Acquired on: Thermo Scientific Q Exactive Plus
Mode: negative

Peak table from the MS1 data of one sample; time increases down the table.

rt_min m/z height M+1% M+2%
0.84 267.073 9.7e5 - -
0.84 173.093 9.6e5 - -
0.84 175.061 9.3e5 - -
0.84 382.136 9.2e5 - -
0.84 295.067 9.1e5 - -
0.84 227.067 9.0e5 - -
0.84 484.139 8.2e5 - -
0.84 242.115 8.2e5 - -
0.84 349.125 8.1e5 - -
0.84 240.028 8.1e5 - -
0.84 272.089 7.9e5 - -
0.84 501.146 7.8e5 - -
0.84 329.110 7.8e5 - -
0.84 234.062 7.6e5 - -
0.84 219.051 7.6e5 - -
0.84 250.057 7.4e5 - -
0.84 275.125 7.4e5 - -
0.84 173.057 7.4e5 - -
0.84 114.056 7.4e5 - -
0.84 339.094 7.1e5 - -
0.84 256.094 7.1e5 - -
0.84 85.029 7.1e5 - -
0.84 301.104 7.0e5 - -
0.84 423.162 7.0e5 - -
0.84 233.067 7.0e5 - -
0.84 323.099 6.9e5 - -
0.84 187.036 6.2e5 - -
0.84 228.063 6.2e5 - -
0.84 171.078 6.1e5 - -
0.84 248.078 6.0e5 - -
0.84 303.072 6.0e5 - -
0.84 278.125 5.9e5 - -
0.84 367.125 5.9e5 - -
0.84 158.046 5.9e5 - -
0.84 203.104 5.5e5 - -
0.84 515.126 5.5e5 - -
0.84 181.071 5.4e5 - -
0.84 336.094 5.4e5 - -
0.84 299.099 4.9e5 - -
0.84 318.094 4.8e5 - -
